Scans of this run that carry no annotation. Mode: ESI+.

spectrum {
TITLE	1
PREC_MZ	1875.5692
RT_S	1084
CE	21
161.231 [89]
163.400 [90]
258.714 [93]
282.741 [90]
284.494 [80]
315.728 [89]
327.866 [88]
444.996 [89]
496.711 [81]
649.579 [92]
1511.584 [93]
1699.745 [100]
}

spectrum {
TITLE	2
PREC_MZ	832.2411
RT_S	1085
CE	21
149.045 [9]
170.154 [6]
221.084 [13]
228.108 [7]
281.051 [8]
299.063 [13]
355.069 [51]
359.028 [7]
407.129 [6]
415.036 [13]
491.377 [7]
583.373 [7]
832.238 [100]
}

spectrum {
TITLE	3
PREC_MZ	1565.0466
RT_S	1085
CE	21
154.813 [79]
227.435 [93]
306.566 [88]
345.142 [92]
379.234 [90]
392.642 [89]
416.674 [100]
492.486 [99]
648.197 [84]
867.283 [98]
1226.761 [98]
}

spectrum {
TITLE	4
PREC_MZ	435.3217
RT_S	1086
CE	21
244.192 [33]
352.170 [32]
357.842 [42]
404.420 [37]
435.325 [100]
}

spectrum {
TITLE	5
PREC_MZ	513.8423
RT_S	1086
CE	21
94.017 [94]
242.921 [81]
354.190 [100]
495.602 [94]
}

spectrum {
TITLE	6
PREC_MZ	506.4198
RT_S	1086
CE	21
116.107 [100]
237.155 [52]
272.155 [67]
409.884 [59]
496.798 [53]
}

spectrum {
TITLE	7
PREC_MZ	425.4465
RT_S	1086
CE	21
81.982 [90]
131.092 [97]
179.941 [86]
299.319 [100]
419.394 [84]
}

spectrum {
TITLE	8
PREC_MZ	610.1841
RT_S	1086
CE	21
73.047 [14]
239.094 [11]
299.062 [12]
355.070 [78]
444.478 [11]
537.535 [15]
610.183 [100]
}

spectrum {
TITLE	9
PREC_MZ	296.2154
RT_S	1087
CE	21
125.107 [23]
207.186 [43]
296.215 [100]
}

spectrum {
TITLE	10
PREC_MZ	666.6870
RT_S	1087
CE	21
88.931 [5]
96.099 [4]
97.980 [4]
102.128 [100]
191.245 [4]
217.072 [7]
273.920 [5]
306.358 [5]
565.564 [7]
666.688 [23]
}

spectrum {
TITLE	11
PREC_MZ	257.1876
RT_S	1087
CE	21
68.080 [1]
77.902 [1]
141.955 [1]
188.085 [1]
195.013 [3]
196.006 [1]
202.090 [1]
241.125 [1]
257.188 [100]
}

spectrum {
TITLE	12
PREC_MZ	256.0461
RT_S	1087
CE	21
194.009 [60]
256.046 [100]
}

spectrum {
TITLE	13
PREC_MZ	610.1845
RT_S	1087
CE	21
74.097 [80]
81.996 [59]
299.060 [78]
322.919 [63]
356.071 [100]
360.097 [66]
548.042 [63]
574.927 [61]
}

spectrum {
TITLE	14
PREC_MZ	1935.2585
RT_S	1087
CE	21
171.291 [91]
173.620 [94]
215.795 [86]
284.151 [83]
326.535 [81]
390.813 [80]
537.573 [84]
609.435 [72]
1293.302 [80]
1393.182 [100]
1909.453 [90]
}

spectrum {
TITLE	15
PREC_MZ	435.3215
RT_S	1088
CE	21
59.979 [59]
62.968 [58]
111.083 [55]
149.023 [78]
165.015 [51]
209.118 [63]
348.142 [56]
380.250 [52]
391.283 [100]
405.879 [51]
}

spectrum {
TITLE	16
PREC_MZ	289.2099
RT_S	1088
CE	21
67.140 [12]
70.241 [14]
88.112 [100]
91.205 [13]
105.194 [11]
129.220 [13]
142.156 [14]
}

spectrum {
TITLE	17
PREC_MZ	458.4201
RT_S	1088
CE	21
88.112 [100]
101.854 [63]
117.159 [63]
129.043 [65]
}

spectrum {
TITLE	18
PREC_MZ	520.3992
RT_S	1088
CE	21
60.504 [41]
65.040 [48]
102.128 [100]
}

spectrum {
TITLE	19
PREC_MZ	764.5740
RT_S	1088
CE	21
102.128 [100]
764.573 [38]
}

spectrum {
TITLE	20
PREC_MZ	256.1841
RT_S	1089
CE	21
88.076 [1]
125.107 [1]
194.009 [4]
256.184 [100]
}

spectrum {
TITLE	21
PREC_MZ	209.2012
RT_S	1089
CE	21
149.023 [4]
167.034 [1]
209.201 [100]
}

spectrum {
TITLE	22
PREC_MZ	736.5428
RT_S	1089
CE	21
101.957 [3]
190.039 [3]
208.861 [3]
304.124 [3]
403.235 [3]
480.395 [3]
523.773 [4]
551.329 [7]
607.392 [14]
663.453 [17]
736.542 [100]
}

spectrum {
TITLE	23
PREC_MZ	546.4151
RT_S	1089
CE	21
59.926 [34]
62.005 [38]
64.977 [43]
90.956 [35]
156.138 [100]
218.121 [41]
244.971 [44]
483.420 [36]
521.527 [39]
}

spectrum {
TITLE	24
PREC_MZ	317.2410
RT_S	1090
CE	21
56.945 [9]
83.000 [9]
94.068 [10]
102.128 [100]
106.915 [10]
153.967 [9]
206.976 [9]
}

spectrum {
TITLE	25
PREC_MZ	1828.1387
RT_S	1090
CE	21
167.896 [46]
182.222 [46]
202.066 [100]
222.742 [56]
258.953 [44]
332.941 [52]
347.312 [48]
596.709 [54]
637.300 [46]
1425.832 [55]
1440.992 [67]
}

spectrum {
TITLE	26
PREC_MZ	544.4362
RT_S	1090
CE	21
62.087 [55]
71.095 [67]
110.985 [62]
158.964 [78]
173.096 [80]
227.083 [100]
258.268 [62]
300.013 [61]
360.145 [77]
364.729 [64]
438.061 [62]
463.539 [61]
}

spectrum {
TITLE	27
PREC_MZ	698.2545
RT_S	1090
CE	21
129.148 [20]
221.084 [32]
235.219 [19]
239.094 [30]
295.104 [30]
299.062 [20]
355.071 [26]
369.120 [27]
698.253 [100]
}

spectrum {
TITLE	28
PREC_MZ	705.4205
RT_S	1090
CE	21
175.982 [97]
191.968 [95]
226.175 [99]
228.917 [92]
296.870 [100]
473.208 [86]
495.120 [90]
531.628 [98]
}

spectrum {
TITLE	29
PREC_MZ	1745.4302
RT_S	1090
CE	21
162.546 [85]
189.324 [80]
226.322 [100]
239.760 [83]
247.677 [94]
383.621 [98]
535.120 [89]
569.224 [93]
1069.355 [90]
1159.255 [86]
}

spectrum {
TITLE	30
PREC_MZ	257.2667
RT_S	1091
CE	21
187.976 [1]
195.012 [3]
196.006 [1]
257.267 [100]
}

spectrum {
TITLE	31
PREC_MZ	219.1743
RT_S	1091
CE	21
219.113 [4]
219.138 [14]
219.174 [100]
219.211 [3]
}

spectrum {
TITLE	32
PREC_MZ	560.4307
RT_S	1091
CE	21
170.154 [100]
199.880 [61]
371.006 [60]
377.799 [67]
518.453 [73]
}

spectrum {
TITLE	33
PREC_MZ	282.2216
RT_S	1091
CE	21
62.984 [3]
78.051 [4]
112.938 [3]
142.897 [4]
162.882 [3]
246.809 [4]
282.222 [100]
}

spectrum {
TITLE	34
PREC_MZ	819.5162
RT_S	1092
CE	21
141.901 [38]
153.005 [39]
156.139 [41]
156.175 [100]
233.997 [35]
426.457 [39]
517.953 [37]
571.376 [38]
}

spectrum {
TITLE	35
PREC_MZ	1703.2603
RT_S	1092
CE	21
157.844 [81]
184.869 [85]
230.439 [70]
264.812 [78]
310.973 [77]
369.426 [86]
395.559 [75]
533.450 [92]
559.073 [87]
671.329 [79]
727.732 [86]
876.921 [100]
1199.825 [95]
1213.710 [97]
}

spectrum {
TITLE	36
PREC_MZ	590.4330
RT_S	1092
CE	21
67.947 [13]
102.128 [100]
103.020 [16]
176.826 [15]
203.085 [69]
237.765 [20]
281.704 [16]
349.367 [17]
526.876 [16]
590.429 [45]
}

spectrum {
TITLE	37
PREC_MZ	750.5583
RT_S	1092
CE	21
88.112 [100]
750.558 [56]
}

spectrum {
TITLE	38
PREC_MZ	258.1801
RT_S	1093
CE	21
65.972 [3]
89.974 [3]
121.999 [3]
143.916 [3]
196.005 [10]
203.085 [15]
258.179 [100]
}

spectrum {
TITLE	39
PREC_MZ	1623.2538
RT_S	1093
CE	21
157.063 [76]
240.844 [86]
441.257 [98]
518.810 [87]
688.045 [98]
1161.953 [100]
}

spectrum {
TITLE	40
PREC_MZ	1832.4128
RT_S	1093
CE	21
167.174 [76]
177.197 [86]
409.719 [85]
600.042 [88]
696.580 [85]
1782.717 [100]
1799.652 [91]
}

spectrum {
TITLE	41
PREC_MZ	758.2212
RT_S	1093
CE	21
111.883 [3]
149.045 [11]
179.807 [3]
221.084 [7]
225.043 [6]
239.095 [4]
281.051 [17]
299.062 [26]
320.773 [3]
329.019 [3]
341.018 [9]
355.070 [9]
359.028 [14]
394.176 [3]
404.082 [3]
415.036 [13]
429.089 [13]
442.774 [3]
503.106 [12]
557.673 [4]
578.760 [4]
758.221 [100]
}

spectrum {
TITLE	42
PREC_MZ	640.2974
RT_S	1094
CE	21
77.928 [12]
97.995 [12]
102.128 [100]
136.868 [11]
175.824 [12]
258.962 [14]
283.262 [13]
424.693 [13]
466.281 [16]
634.865 [17]
}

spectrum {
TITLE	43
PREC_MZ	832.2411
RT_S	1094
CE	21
104.054 [26]
170.154 [28]
170.191 [40]
209.820 [24]
221.085 [26]
239.095 [33]
281.052 [24]
299.062 [45]
355.071 [100]
356.069 [44]
677.119 [27]
}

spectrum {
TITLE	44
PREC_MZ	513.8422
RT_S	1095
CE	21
213.183 [52]
350.379 [62]
408.787 [100]
467.434 [46]
471.798 [68]
491.130 [50]
}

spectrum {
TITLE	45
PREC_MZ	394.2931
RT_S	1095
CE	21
149.023 [44]
205.028 [38]
209.117 [100]
239.075 [32]
290.281 [31]
394.298 [32]
}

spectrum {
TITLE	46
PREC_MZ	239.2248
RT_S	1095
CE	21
102.128 [100]
147.832 [5]
200.108 [6]
202.067 [6]
202.090 [10]
225.830 [6]
239.224 [6]
}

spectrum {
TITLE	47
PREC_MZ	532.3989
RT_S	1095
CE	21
142.123 [100]
245.043 [26]
267.878 [23]
313.824 [24]
}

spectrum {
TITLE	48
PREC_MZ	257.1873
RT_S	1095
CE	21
90.124 [1]
126.111 [1]
192.793 [1]
195.013 [3]
196.005 [1]
257.188 [100]
}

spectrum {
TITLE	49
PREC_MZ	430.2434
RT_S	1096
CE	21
60.081 [20]
64.977 [8]
104.904 [10]
158.964 [90]
189.915 [9]
196.234 [8]
197.764 [11]
202.090 [14]
216.124 [10]
237.750 [10]
274.315 [8]
360.028 [14]
430.244 [100]
}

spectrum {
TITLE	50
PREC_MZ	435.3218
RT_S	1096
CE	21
50.611 [26]
55.873 [27]
92.471 [28]
94.166 [29]
113.448 [28]
135.379 [29]
135.538 [31]
162.277 [30]
175.513 [30]
198.961 [27]
200.424 [26]
435.326 [100]
}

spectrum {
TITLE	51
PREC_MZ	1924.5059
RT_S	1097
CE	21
151.347 [92]
236.526 [100]
249.440 [86]
301.941 [91]
466.605 [99]
478.260 [86]
481.810 [86]
997.360 [91]
1505.240 [96]
1775.109 [97]
}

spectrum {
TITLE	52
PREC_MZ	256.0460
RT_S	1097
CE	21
125.107 [12]
194.009 [62]
256.046 [100]
}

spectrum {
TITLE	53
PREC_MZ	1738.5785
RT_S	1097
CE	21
193.499 [73]
279.062 [73]
301.741 [68]
342.209 [83]
394.584 [78]
445.147 [72]
456.774 [86]
567.562 [85]
1565.160 [100]
}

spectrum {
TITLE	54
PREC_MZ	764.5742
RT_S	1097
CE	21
102.128 [100]
764.574 [36]
}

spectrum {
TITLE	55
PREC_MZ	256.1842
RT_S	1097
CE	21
125.107 [1]
157.079 [1]
194.009 [4]
256.184 [100]
}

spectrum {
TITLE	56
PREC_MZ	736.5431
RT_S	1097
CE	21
172.999 [3]
242.284 [3]
256.122 [3]
350.057 [3]
493.095 [3]
495.263 [4]
551.327 [13]
607.390 [10]
617.250 [4]
663.457 [16]
712.237 [3]
736.542 [100]
}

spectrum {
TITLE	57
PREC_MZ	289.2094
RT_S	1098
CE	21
88.112 [100]
147.171 [13]
174.182 [9]
221.239 [11]
230.080 [10]
274.747 [10]
}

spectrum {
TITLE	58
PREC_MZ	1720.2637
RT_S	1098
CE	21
186.761 [92]
213.377 [79]
411.588 [89]
594.542 [100]
881.144 [92]
}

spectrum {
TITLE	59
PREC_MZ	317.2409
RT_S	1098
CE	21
71.952 [8]
102.128 [100]
166.060 [9]
214.841 [9]
220.279 [9]
}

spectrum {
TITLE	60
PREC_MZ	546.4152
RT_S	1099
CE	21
77.102 [28]
91.999 [37]
137.119 [35]
156.139 [100]
256.039 [29]
}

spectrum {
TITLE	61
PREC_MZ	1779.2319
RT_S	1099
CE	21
198.404 [47]
202.090 [100]
258.434 [51]
297.147 [58]
556.361 [52]
625.128 [73]
889.934 [64]
998.422 [56]
}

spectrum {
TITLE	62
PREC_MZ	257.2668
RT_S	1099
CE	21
170.079 [1]
195.013 [3]
196.005 [1]
212.193 [1]
257.267 [100]
}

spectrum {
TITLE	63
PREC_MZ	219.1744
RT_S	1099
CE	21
60.084 [3]
62.015 [2]
177.091 [3]
219.174 [100]
}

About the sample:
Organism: Homo sapiens; human cytomegalovirus
Instrument: Thermo Orbitrap Exploris 240
Study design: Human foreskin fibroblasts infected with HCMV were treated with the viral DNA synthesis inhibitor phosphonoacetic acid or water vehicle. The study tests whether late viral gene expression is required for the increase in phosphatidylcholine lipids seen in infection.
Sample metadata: method: positive mode, reversed phase C18; treatment: HCMV infection with phosphonoacetic acid; material: cultured primary fibroblast cells; time: 72 hours post infection; dose: 100 ug/mL; strain: primary human foreskin fibroblasts (HFF)
Dataset: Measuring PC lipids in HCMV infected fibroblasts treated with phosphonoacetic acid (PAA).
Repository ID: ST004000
